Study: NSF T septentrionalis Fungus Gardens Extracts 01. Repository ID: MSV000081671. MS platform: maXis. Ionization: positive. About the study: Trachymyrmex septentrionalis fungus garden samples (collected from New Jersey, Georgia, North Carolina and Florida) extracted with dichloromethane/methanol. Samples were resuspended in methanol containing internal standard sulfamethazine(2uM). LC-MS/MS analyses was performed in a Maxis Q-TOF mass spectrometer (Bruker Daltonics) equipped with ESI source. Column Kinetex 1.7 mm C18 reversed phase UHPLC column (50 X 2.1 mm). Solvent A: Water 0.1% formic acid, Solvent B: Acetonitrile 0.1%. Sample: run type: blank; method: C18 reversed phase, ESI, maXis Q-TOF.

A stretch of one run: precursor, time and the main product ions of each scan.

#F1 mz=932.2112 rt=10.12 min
m/e	932.201	355.072	356.068	357.066	299.060	431.082	223.063	300.058	430.098	301.056	432.089	429.089	359.028	225.043	375.077	361.023	270.974	342.014	358.058	433.095	445.119	285.014	226.041	283.044	302.058	373.077	281.048	360.030
Abundance	999	804	780	546	409	400	367	336	299	259	247	207	201	194	191	163	154	150	142	127	121	118	112	108	108	107	106	105

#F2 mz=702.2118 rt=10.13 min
m/e	355.069	299.065	359.022	224.063	286.012	223.063	301.057	356.068	300.062	270.976	327.209	226.045	225.043	227.037	229.039	316.192	281.062	372.107	451.360	580.382	430.078	429.070	268.976	562.500	372.154	297.077	415.035	360.026
Abundance	999	731	457	332	310	262	252	250	224	193	183	161	159	159	155	153	147	143	143	143	141	125	119	119	107	103	97	95

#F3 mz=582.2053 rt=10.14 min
m/e	237.078	238.078	239.075	223.061	311.096	312.093
Abundance	999	355	143	119	61	43

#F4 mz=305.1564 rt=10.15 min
m/e	305.156	188.141
Abundance	999	103

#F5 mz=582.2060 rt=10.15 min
m/e	237.078	238.078	239.075	223.064	311.095
Abundance	999	200	151	91	59

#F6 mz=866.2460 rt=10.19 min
m/e	355.068	299.062	281.051	430.088	359.030	233.177	285.009	184.072	357.079	445.129	361.034	300.057	341.013	356.090	371.097	258.165	237.075	476.280	345.053	846.662	300.110	705.473	508.395	753.674	222.086	223.059	224.060	225.036
Abundance	999	283	275	272	240	229	216	180	159	153	149	142	130	128	127	126	119	109	99	98	95	94	93	88	87	86	85	85

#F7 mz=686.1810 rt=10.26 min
m/e	355.068	299.061	223.063	225.044	356.069	285.009	281.053	359.027	300.065	301.060	357.067	429.086	227.021	224.061	207.033	373.076	266.996	297.084	282.048	430.095	226.042	361.021	208.031	372.089	302.061	286.007	374.082	360.031
Abundance	999	927	531	458	356	347	337	267	265	236	136	133	121	108	106	104	98	71	70	70	67	64	60	59	55	53	52	51

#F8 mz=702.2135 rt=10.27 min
m/e	359.026	355.067	299.069	285.006	223.059	429.092	357.068	300.061	400.986	240.101	475.005	402.980	283.050	356.063	371.088	225.038	360.020	420.999	476.998	419.002	239.085	319.326	335.164	458.972	268.990	628.298	376.163	297.083
Abundance	999	994	467	431	419	365	340	331	329	316	288	271	251	246	241	239	219	216	214	210	198	183	183	172	160	156	153	151

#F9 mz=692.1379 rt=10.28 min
m/e	692.135	301.061	225.053	356.060	299.063	302.062	227.046	357.070	358.071	223.063	362.023	689.491	229.030	361.028	285.008	575.498	224.062	343.008	495.405	430.084	355.061	211.006	579.532	577.515	268.991	284.024	300.062	496.403
Abundance	999	364	334	324	316	260	232	215	206	197	165	159	146	145	141	141	137	129	128	124	120	115	114	113	105	104	102	98

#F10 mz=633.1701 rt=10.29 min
m/e	631.172	227.036	633.174	357.070	343.022	356.068	467.411	358.064	363.019	364.046	225.050	303.019	585.515	433.087	281.045	304.021	359.056	299.063	255.224	240.098	211.147	287.008	301.065	272.976	376.072	309.274	317.214	229.014
Abundance	999	298	295	196	159	141	135	121	110	93	91	91	91	89	88	88	87	84	83	81	80	80	77	75	71	70	70	67

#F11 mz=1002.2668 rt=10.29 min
m/e	355.070	299.062	429.087	371.102	359.023	360.025	285.008	356.069	357.067	223.063	239.094	372.103	445.118	297.077	373.079	225.045	358.074	281.054	361.022	430.089	300.064	375.083	301.061	431.082	341.012	227.031	303.013	374.080
Abundance	999	433	394	350	234	229	228	201	177	169	156	155	155	140	139	137	134	106	106	96	87	87	87	81	76	73	68	65

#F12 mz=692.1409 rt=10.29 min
m/e	692.145	357.069	359.064	356.069	355.077	299.069	301.064	575.499	225.036	358.063	287.003	345.003	269.246	576.497	690.500	362.020	516.935	688.670	517.825	641.430	227.042	267.005	360.025	337.260	431.071	689.525	633.167	432.086
Abundance	999	702	403	359	353	347	337	313	271	265	255	227	217	207	201	195	195	174	166	164	161	155	155	150	142	136	134	132

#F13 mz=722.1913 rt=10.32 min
m/e	357.067	722.184	431.085	356.069	237.080	358.069	373.095	239.077	361.025	238.080	372.102	301.059	359.066	355.069	432.083	299.063	430.089	360.029	362.026	300.061	374.099	433.087	359.027	371.098	375.093	363.025	446.118	429.081
Abundance	999	566	560	538	490	471	435	421	410	332	330	317	307	294	281	262	250	243	243	240	199	196	196	170	127	109	109	107

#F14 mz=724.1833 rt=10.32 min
m/e	721.181	722.185	357.068	724.178	358.067	301.063	361.027	362.026	237.083	359.063	285.017	299.062	433.079	303.059	363.023	342.007	360.079	239.080	227.035	238.073	359.031	286.005	283.051	225.066	240.089	272.995	305.053	373.108
Abundance	999	969	313	301	204	200	190	176	170	120	106	103	103	102	99	98	95	94	90	88	85	80	72	72	68	66	66	66

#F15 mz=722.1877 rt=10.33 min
m/e	357.068	722.186	237.079	355.068	356.072	361.030	239.077	358.066	301.057	362.024	360.027	359.027	300.062	238.081	299.061	431.088	302.065	432.089	343.015	359.064	287.007	285.016	286.009	223.065	240.083	283.051	342.018	373.106
Abundance	999	773	761	669	648	587	574	568	473	389	370	369	349	302	274	271	230	229	211	205	188	187	186	181	179	170	146	136

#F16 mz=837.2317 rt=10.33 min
m/e	355.068	285.008	359.027	356.071	371.109	429.083	299.064	266.995	372.103	341.015	295.097	298.109	203.126	357.074	430.091	225.046	359.207	301.055	534.961	401.969	360.039	260.931	267.038	367.239	284.066	342.051	400.980	339.034
Abundance	999	665	526	524	238	232	222	215	212	197	165	162	160	154	144	130	128	127	127	124	118	117	115	115	114	114	114	113

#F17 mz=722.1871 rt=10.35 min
m/e	357.064	355.068	361.023	722.182	299.057	358.066	237.081	239.086	301.060	359.022	431.086	227.037	341.026	343.015	225.062	360.028	285.004	268.000	287.005	238.080	363.025	356.075	208.033	373.097	300.058	240.082	342.014	286.006
Abundance	999	735	703	689	403	386	353	311	281	273	253	248	242	221	220	219	201	180	173	172	169	166	164	155	151	149	140	134

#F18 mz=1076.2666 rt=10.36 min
m/e	355.066	415.037	359.024	371.097	417.033	299.058	429.084	505.089	357.049	489.056	223.061	285.015	490.057	301.054	358.042	375.078	432.074	342.020	418.043	372.097	400.983	343.023	430.092	341.018	418.997	474.995	326.980	491.052
Abundance	999	965	645	616	614	566	362	328	314	299	283	260	260	257	240	209	195	193	192	182	182	178	176	175	170	167	159	155

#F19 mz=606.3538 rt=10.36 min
m/e	252.945	234.939	571.389	235.937	217.164	310.312	415.236	263.234	294.989	603.540	236.943	441.252	488.340	251.197	604.405	282.279	604.492	561.380	253.943
Abundance	999	771	147	125	124	120	119	115	115	115	107	107	102	97	97	95	84	74	69

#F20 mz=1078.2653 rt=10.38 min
m/e	355.065	415.037	489.052	299.058	357.055	359.028	371.103	429.090	400.982	223.066	417.034	416.031	490.049	505.089	430.091	445.120	300.062	563.067	431.080	491.057	564.073	360.022	224.068	358.074	565.076	285.012	373.091	221.085
Abundance	999	818	552	483	468	421	370	308	294	276	273	267	265	245	227	222	197	196	193	187	171	168	165	162	153	146	140	139

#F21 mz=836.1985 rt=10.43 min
m/e	299.062	475.002	355.068	418.991	359.026	360.031	415.035	221.080	223.060	429.108	489.065	357.066	505.089	239.097	341.012	490.052	283.062	296.118	286.022	329.963	491.057	361.042	239.128	416.040	463.250	283.023	226.076	477.007
Abundance	999	899	522	405	341	301	297	274	234	222	201	195	188	181	175	155	152	148	143	139	134	133	129	125	116	115	114	108

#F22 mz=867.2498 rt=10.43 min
m/e	355.065	299.068	238.079	357.065	237.077	233.175	429.084	415.041	225.052	554.016	373.069	356.063	477.002	488.311	223.064	465.341	359.030	361.039	281.057	291.219	285.008	430.127	374.080	429.289	823.517	223.105	431.258	520.123
Abundance	999	557	478	478	389	326	296	240	209	195	194	187	185	171	156	154	153	151	139	139	137	137	130	125	125	123	122	120

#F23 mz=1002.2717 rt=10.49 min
m/e	355.069	429.090	223.062	356.073	359.030	299.059	371.103	372.105	225.058	357.069	431.085	430.083	373.095	341.023	361.020	281.049	301.059	342.017	445.127	362.040	503.111	285.003	447.121	505.099	291.220	300.062	446.126	374.086
Abundance	999	697	615	512	461	441	373	294	257	236	221	210	193	153	131	130	126	114	107	95	91	90	90	87	82	80	72	72

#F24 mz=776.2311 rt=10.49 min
m/e	355.071	359.023	223.065	356.061	429.092	281.054	693.978	371.100	601.513	299.055	372.102	282.060	430.084	301.060	287.014	195.017	342.013	565.519	206.904	349.277	459.408	286.023	353.055	415.066	729.966	341.019	603.117	300.068
Abundance	999	465	436	384	281	245	207	203	188	173	163	160	149	135	125	118	114	113	104	104	104	102	97	97	97	96	96	92

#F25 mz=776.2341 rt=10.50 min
m/e	355.074	223.063	429.090	356.076	299.061	281.049	225.042	245.037	430.086	285.013	359.028	300.058	361.031	357.075	360.025	415.032	248.995	280.274	371.107	287.007	342.024	300.233	358.074	184.073	489.053	445.126	415.064	447.099
Abundance	999	500	488	451	400	354	319	291	291	278	277	214	214	205	201	188	171	160	149	130	127	122	117	116	113	110	105	104

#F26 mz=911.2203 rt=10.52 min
m/e	355.067	563.067	415.040	475.002	299.061	564.071	401.985	373.082	599.499	359.024	418.997	491.044	400.982	221.080	490.060	489.060	857.208	549.022	223.058	429.090	460.947	286.011	475.040	855.207	235.103	430.095	402.987	550.016
Abundance	999	473	415	404	358	341	334	325	316	311	300	277	276	273	262	250	244	232	231	208	189	177	177	174	163	162	159	145

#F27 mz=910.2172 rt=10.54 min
m/e	355.071	475.001	356.071	359.031	418.999	429.089	400.987	563.071	268.993	564.078	432.094	361.022	637.095	855.206	605.542	300.071	199.026	415.038	401.997	856.208	371.098	418.026	341.027	223.065	342.018	373.083	430.118	476.017
Abundance	999	637	505	422	334	325	294	292	243	242	238	233	218	209	207	191	188	180	179	179	177	177	175	170	170	168	168	164

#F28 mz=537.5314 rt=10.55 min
m/e	299.061	344.976	300.061	282.278	281.051	359.029	301.061	239.091	415.035	326.959	417.035	345.987	225.045	327.982	283.276	282.062	240.104	346.972	267.003	341.009	360.033	223.062	299.311	361.020	227.041	418.033	224.083	297.149
Abundance	999	473	356	272	263	242	172	133	131	126	121	117	82	81	80	76	73	73	71	69	69	68	65	64	63	59	56	53

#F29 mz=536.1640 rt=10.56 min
m/e	299.061	281.051	300.062	344.977	326.966	415.035	301.059	225.042	239.093	359.027	345.975	282.052	341.016	416.038	283.040	223.062	327.964	282.279
Abundance	999	280	260	250	174	160	123	115	111	104	80	73	66	64	61	46	42	42

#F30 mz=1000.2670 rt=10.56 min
m/e	355.069	429.089	356.070	299.061	359.027	371.101	357.066	223.063	430.090	431.079	300.065	373.076	225.041	281.048	360.031	297.081	374.083	372.096	446.120	503.104	361.025	226.044	267.007	285.008	358.070	342.016	415.036	504.112
Abundance	999	574	481	353	317	307	305	299	247	120	115	112	110	102	98	81	72	68	67	61	58	57	49	47	47	45	43	40
